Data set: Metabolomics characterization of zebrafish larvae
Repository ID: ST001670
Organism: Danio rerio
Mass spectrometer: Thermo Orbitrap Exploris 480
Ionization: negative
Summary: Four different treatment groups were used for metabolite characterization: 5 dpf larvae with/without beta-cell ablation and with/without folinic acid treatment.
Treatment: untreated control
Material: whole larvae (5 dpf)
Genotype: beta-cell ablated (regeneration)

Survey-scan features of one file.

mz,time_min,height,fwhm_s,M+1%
305.125,2.10,1.2e5,5,-
162.023,2.10,1.1e5,4,-
230.578,2.10,1.1e5,6,-
241.087,2.10,7.9e4,3,-
137.024,2.11,4.7e5,5,-
360.185,2.11,2.1e5,7,-
326.122,2.11,1.7e5,5,-
423.221,2.11,1.5e5,6,-
102.020,2.11,1.3e5,32,-
119.017,2.11,8.0e4,6,-
449.150,2.12,3.4e5,6,-
256.029,2.12,3.2e5,6,-
159.066,2.12,3.2e5,8,-
195.139,2.12,3.0e5,8,-
332.154,2.12,2.2e5,8,-
362.106,2.12,1.8e5,4,-
464.105,2.12,1.7e5,5,-
446.258,2.12,1.7e5,6,-
236.060,2.12,1.5e5,6,-
470.222,2.12,1.3e5,6,-
244.970,2.12,1.3e5,4,-
149.995,2.12,8.2e4,26,-
430.190,2.12,8.1e4,9,-
283.243,2.12,7.5e4,4,-
441.214,2.12,7.1e4,12,-
275.594,2.12,7.1e4,4,-
233.155,2.13,5.2e5,6,21
199.025,2.13,4.3e5,6,21
236.078,2.13,2.2e5,5,-
296.119,2.13,1.2e5,5,-
174.982,2.13,6.4e4,14,-
275.165,2.14,6.6e5,5,17
527.268,2.14,3.3e5,7,33
346.133,2.14,3.2e5,7,-
224.541,2.14,3.0e5,5,-
525.253,2.14,1.9e5,6,-
318.737,2.14,1.9e5,13,-
350.037,2.14,1.6e5,5,-
115.076,2.14,1.5e5,7,-
420.243,2.14,1.5e5,8,-
399.058,2.14,1.4e5,4,-
275.201,2.14,1.3e5,5,-
315.233,2.14,1.2e5,6,-
270.081,2.14,1.0e5,10,-
341.270,2.14,1.0e5,11,-
160.936,2.14,7.3e4,8,-
162.982,2.14,7.2e4,13,-
226.801,2.14,6.7e4,3,-
349.109,2.14,6.4e4,6,-
295.228,2.16,6.0e5,6,19
303.233,2.16,5.3e5,6,23
308.154,2.16,3.7e5,6,-
277.217,2.16,3.6e5,6,-
265.181,2.16,3.0e5,6,-
223.570,2.16,2.7e5,6,-
296.096,2.16,2.7e5,6,-
223.134,2.16,1.9e5,11,-
271.155,2.16,1.9e5,6,-
271.191,2.16,1.8e5,6,-
295.134,2.16,1.7e5,6,-
260.096,2.16,1.7e5,9,-
263.165,2.16,1.6e5,12,-
251.093,2.16,1.4e5,10,-
247.170,2.16,1.3e5,5,-
239.108,2.16,1.1e5,8,-
228.993,2.16,1.1e5,6,-
79.956,2.16,1.1e5,17,-
339.254,2.16,7.1e4,4,-
286.112,2.16,7.0e4,7,-
473.312,2.16,6.8e4,6,-
201.113,2.17,2.6e5,5,-
368.131,2.17,2.1e5,6,-
124.002,2.17,1.6e5,27,-
225.186,2.17,1.4e5,7,-
79.958,2.17,1.4e5,6,-
545.315,2.17,1.3e5,5,-
172.958,2.17,1.2e5,8,-
290.107,2.17,9.3e4,6,-
603.390,2.17,7.8e4,4,-
158.939,2.17,6.5e4,5,-
164.895,2.17,6.3e4,4,-
283.228,2.18,5.3e5,5,23
136.892,2.18,4.6e5,13,-
591.390,2.18,4.1e5,6,43
311.259,2.18,3.5e5,6,-
207.103,2.18,2.9e5,5,-
357.150,2.18,2.5e5,6,27
235.170,2.18,2.2e5,11,-
339.290,2.18,1.7e5,5,-
135.895,2.18,1.6e5,25,-
173.007,2.18,1.5e5,6,-
367.004,2.18,1.5e5,3,-
325.238,2.18,1.5e5,8,-
325.275,2.18,1.3e5,6,-
82.954,2.18,1.2e5,6,-
239.202,2.18,1.0e5,6,-
414.196,2.18,1.0e5,11,-
360.148,2.18,8.7e4,19,-
213.186,2.19,6.7e5,5,18
299.202,2.19,6.2e5,6,23
79.030,2.19,5.4e5,6,-
271.933,2.19,5.1e5,5,-
445.281,2.19,3.4e5,8,29
270.207,2.19,3.2e5,7,-
305.249,2.19,3.1e5,8,-
329.143,2.19,3.0e5,8,-
389.091,2.19,2.9e5,4,-
249.186,2.19,2.7e5,7,-
294.081,2.19,2.6e5,6,-
267.233,2.19,2.4e5,10,-
442.190,2.19,2.2e5,5,-
348.149,2.19,2.2e5,7,-
459.296,2.19,2.1e5,7,-
345.022,2.19,1.9e5,4,-
251.165,2.19,1.7e5,9,-
778.420,2.19,1.7e5,4,-
193.123,2.19,1.7e5,6,-
281.212,2.19,1.5e5,7,-
300.012,2.19,1.5e5,4,-
358.170,2.19,1.5e5,6,-
193.160,2.19,1.5e5,8,-
385.042,2.19,1.4e5,6,-
180.034,2.19,1.3e5,4,-
216.854,2.19,1.2e5,13,-
421.111,2.19,1.1e5,4,-
438.195,2.19,1.1e5,12,-
313.275,2.19,1.0e5,5,-
258.153,2.19,9.7e4,4,-
224.804,2.19,9.7e4,7,-
163.113,2.19,9.4e4,5,-
778.513,2.19,8.8e4,6,-
144.923,2.19,8.7e4,11,-
414.123,2.19,7.5e4,4,-
325.202,2.20,6.3e5,7,28
227.997,2.20,5.8e5,5,-
220.147,2.20,3.9e5,5,-
577.375,2.20,3.9e5,5,-
313.181,2.20,3.9e5,6,25
246.081,2.20,3.0e5,10,-
587.359,2.20,2.1e5,3,-
351.220,2.20,2.0e5,6,-
392.211,2.20,1.5e5,10,-
229.144,2.20,1.5e5,12,-
134.047,2.20,1.3e5,11,-
246.008,2.20,1.3e5,5,-
322.239,2.20,1.3e5,6,-
100.934,2.20,1.1e5,12,-
154.471,2.20,1.0e5,5,-
383.280,2.20,1.0e5,3,-
114.934,2.20,6.8e4,4,-
311.223,2.21,6.7e5,7,20
260.060,2.21,5.3e5,5,-
192.017,2.21,5.2e5,5,23
431.265,2.21,4.7e5,8,24
257.176,2.21,3.8e5,6,-
365.270,2.21,2.3e5,5,-
389.068,2.21,1.8e5,5,-
267.196,2.21,1.8e5,6,-
793.502,2.21,1.7e5,10,54
370.133,2.21,1.7e5,4,-
406.227,2.21,1.4e5,8,-
309.207,2.21,1.2e5,9,-
417.159,2.21,1.2e5,3,-
307.954,2.21,1.2e5,5,-
83.025,2.21,9.5e4,4,-
189.052,2.23,6.5e5,8,-
207.139,2.23,2.6e5,8,-
281.176,2.23,2.2e5,8,-
194.046,2.23,2.0e5,7,-
321.063,2.23,1.7e5,5,-
323.173,2.23,1.3e5,12,-
153.982,2.23,1.2e5,7,-
519.202,2.23,1.1e5,5,-
356.117,2.23,8.8e4,3,-
353.161,2.23,8.3e4,5,-
224.165,2.23,7.9e4,4,-
608.415,2.23,6.0e4,6,-
215.165,2.24,4.6e5,5,-
164.074,2.24,4.2e5,7,-
244.138,2.24,2.4e5,5,-
267.160,2.24,2.1e5,11,-
285.244,2.24,2.0e5,6,-
185.155,2.24,2.0e5,9,-
264.091,2.24,1.7e5,7,-
350.161,2.24,1.6e5,5,-
767.486,2.24,1.4e5,10,-
309.041,2.24,1.2e5,5,-
388.156,2.24,1.2e5,7,-
366.156,2.24,1.2e5,5,-
484.237,2.24,1.1e5,10,-
399.007,2.24,1.1e5,5,-
285.126,2.24,1.1e5,7,-
599.288,2.24,1.0e5,3,-
288.055,2.24,9.7e4,4,-
394.227,2.24,9.5e4,8,-
91.022,2.24,9.4e4,5,-
112.988,2.24,9.3e4,28,-
268.236,2.24,6.7e4,6,-
179.038,2.24,6.6e4,20,-
545.279,2.25,6.9e5,5,39
291.160,2.25,5.4e5,6,-
236.096,2.25,5.1e5,6,-
323.186,2.25,4.7e5,5,-
225.150,2.25,3.6e5,10,-
256.065,2.25,3.3e5,5,-
317.212,2.25,2.4e5,9,-
621.401,2.25,2.2e5,6,-
297.207,2.25,1.8e5,6,-
307.155,2.25,1.8e5,10,-
630.485,2.25,1.6e5,4,-
301.239,2.25,1.6e5,12,-
335.173,2.25,1.6e5,8,-
243.160,2.25,1.4e5,11,-
277.145,2.25,1.3e5,7,-
299.186,2.25,1.3e5,7,-
253.181,2.25,1.2e5,8,-
429.249,2.25,1.1e5,13,-
209.096,2.25,1.1e5,10,-
280.164,2.25,8.8e4,13,-
132.823,2.25,8.5e4,5,-
337.238,2.25,8.2e4,13,-
443.264,2.25,8.0e4,5,-
355.264,2.25,7.8e4,11,-
704.314,2.25,7.4e4,3,-
164.035,2.25,7.0e4,5,-
295.155,2.26,6.6e5,5,24
298.239,2.26,5.9e5,14,20
315.197,2.26,5.1e5,4,29
290.050,2.26,4.4e5,5,-
221.082,2.26,3.4e5,5,-
293.049,2.26,3.2e5,5,-
269.176,2.26,3.2e5,11,-
366.192,2.26,3.2e5,4,-
440.211,2.26,2.9e5,14,-
434.266,2.26,2.9e5,6,32
197.097,2.26,2.4e5,7,-
668.402,2.26,2.4e5,4,-
371.066,2.26,1.9e5,5,36
339.181,2.26,1.5e5,5,-
91.022,2.26,1.5e5,3,-
372.166,2.26,1.4e5,7,-
369.192,2.26,1.1e5,6,-
237.150,2.26,9.2e4,9,-
631.225,2.26,7.7e4,5,-
297.171,2.27,5.9e5,5,26
211.134,2.27,4.2e5,7,-
224.027,2.27,3.6e5,5,-
210.150,2.27,3.4e5,5,-
307.192,2.27,3.2e5,5,-
191.108,2.27,2.7e5,15,-
225.025,2.27,2.4e5,5,-
132.827,2.27,2.1e5,6,-
177.092,2.27,1.8e5,5,-
149.010,2.27,1.5e5,5,-
532.345,2.27,1.4e5,4,-
447.064,2.27,1.4e5,7,-
543.262,2.27,1.3e5,5,-
494.260,2.27,1.3e5,5,-
267.071,2.27,1.2e5,5,-
248.044,2.27,1.1e5,5,-
345.032,2.27,1.0e5,3,-
392.043,2.27,9.9e4,5,-
234.158,2.27,8.9e4,7,-
181.025,2.27,8.6e4,5,-
327.218,2.27,8.5e4,27,-
219.103,2.27,7.4e4,9,-
241.057,2.28,6.9e5,5,-
216.562,2.28,5.5e5,6,30
115.004,2.28,2.5e5,7,-
166.040,2.28,2.2e5,6,-
282.065,2.28,2.0e5,5,-
129.019,2.28,1.9e5,5,-
167.108,2.28,1.7e5,11,-
315.058,2.28,1.1e5,3,-
356.084,2.28,1.0e5,4,-
152.035,2.28,9.5e4,3,-
179.071,2.28,9.3e4,7,-
307.065,2.28,8.7e4,3,-
285.065,2.28,7.7e4,6,-
434.131,2.28,7.3e4,5,-
267.124,2.28,7.0e4,11,-
388.180,2.29,6.1e5,6,21
158.061,2.29,5.3e5,10,-
151.113,2.29,4.6e5,5,-
195.103,2.29,4.2e5,6,-
257.212,2.29,3.4e5,6,22
302.088,2.29,3.2e5,5,-
616.276,2.29,2.8e5,5,40
193.087,2.29,2.4e5,7,-
220.088,2.29,2.0e5,5,-
266.070,2.29,1.6e5,5,-
159.919,2.29,1.3e5,5,-
285.171,2.29,1.0e5,14,-
623.415,2.29,9.3e4,6,-
225.008,2.29,9.1e4,12,-
304.123,2.29,8.0e4,14,-
244.897,2.29,7.9e4,4,-
283.109,2.30,6.4e5,5,21
173.495,2.30,5.0e5,5,-
234.081,2.30,4.9e5,8,-
311.186,2.30,4.6e5,10,27
373.045,2.30,3.4e5,9,-
162.914,2.30,3.0e5,5,-
110.976,2.30,2.6e5,6,-
153.129,2.30,1.9e5,4,-
199.018,2.30,1.4e5,5,-
201.150,2.30,1.4e5,14,-
179.108,2.30,1.4e5,4,-
248.166,2.30,1.2e5,5,-
528.069,2.30,1.2e5,5,-
163.912,2.30,9.0e4,3,-
115.921,2.30,7.5e4,7,-
288.091,2.30,7.3e4,4,-
315.127,2.30,7.3e4,9,-
347.997,2.32,5.3e5,5,-
146.966,2.32,5.0e5,11,-
138.020,2.32,2.7e5,4,-
359.171,2.32,2.5e5,5,-
554.203,2.32,2.2e5,7,37
324.254,2.32,2.0e5,16,-
466.229,2.32,1.5e5,7,-
268.040,2.32,1.3e5,5,-
124.984,2.32,1.3e5,5,-
280.122,2.32,1.0e5,7,-
493.214,2.32,7.6e4,7,-
448.174,2.33,3.5e5,4,-
332.038,2.33,2.9e5,6,-
316.140,2.33,2.3e5,5,-
315.011,2.33,1.5e5,5,-
480.245,2.33,1.4e5,7,-
454.052,2.33,1.3e5,5,-
431.184,2.33,1.1e5,7,-
340.099,2.33,9.1e4,4,-
371.244,2.33,9.0e4,5,-
97.723,2.33,8.6e4,5,-
169.087,2.34,4.9e5,7,14
403.234,2.34,4.6e5,10,29
428.185,2.34,4.5e5,6,21
316.122,2.34,3.1e5,7,18
196.134,2.34,2.7e5,5,-
452.214,2.34,2.3e5,7,37
299.223,2.34,2.2e5,6,-
315.254,2.34,1.4e5,11,-
221.118,2.34,1.1e5,5,-
379.118,2.34,1.0e5,5,-
483.273,2.34,8.1e4,7,-
149.024,2.34,6.8e4,8,-
238.075,2.34,6.1e4,3,-
249.088,2.35,2.5e5,6,-
330.138,2.35,2.1e5,5,-
188.952,2.35,1.2e5,7,-
243.087,2.35,1.1e5,6,-
492.243,2.35,6.9e4,4,-
182.046,2.36,2.3e5,5,-
97.612,2.36,1.6e5,5,-
226.145,2.36,6.7e4,5,-
190.949,2.36,6.6e4,14,-
156.963,2.36,6.4e4,4,-
300.055,2.37,7.0e5,5,13
756.611,2.37,6.0e5,10,-
328.043,2.37,5.7e5,5,-
192.067,2.37,5.2e5,5,-
852.482,2.37,3.5e5,7,65
263.023,2.37,3.3e5,5,-
336.149,2.37,2.5e5,6,-
215.346,2.37,1.9e5,7,-
719.465,2.37,1.5e5,12,51
323.022,2.37,1.4e5,7,40
155.071,2.37,1.4e5,14,-
307.264,2.37,1.1e5,18,-
332.117,2.37,1.1e5,5,-
415.234,2.37,1.1e5,11,-
247.544,2.37,9.1e4,7,-
390.196,2.37,8.4e4,7,-
217.144,2.37,7.6e4,4,-
255.124,2.37,7.5e4,8,-
395.244,2.37,7.2e4,3,-
533.182,2.37,6.6e4,6,-
268.155,2.37,6.2e4,6,-
162.056,2.37,6.2e4,5,-
220.065,2.38,6.4e5,7,-
180.067,2.38,5.7e5,5,11
269.249,2.38,3.6e5,21,-
755.607,2.38,2.8e5,9,-
785.638,2.38,1.6e5,9,-
186.544,2.38,1.3e5,5,-
401.218,2.38,1.3e5,9,-
215.129,2.38,1.3e5,6,-
172.958,2.38,1.2e5,5,-
249.023,2.38,1.1e5,5,-
754.604,2.38,1.1e5,12,-
287.187,2.38,1.1e5,7,-
158.993,2.38,1.1e5,6,-
374.164,2.38,9.7e4,4,-
784.633,2.38,9.2e4,11,-
211.046,2.38,8.8e4,5,-
199.098,2.38,8.5e4,11,-
252.088,2.38,8.3e4,5,-
253.108,2.38,8.1e4,6,-
173.082,2.38,7.1e4,3,-
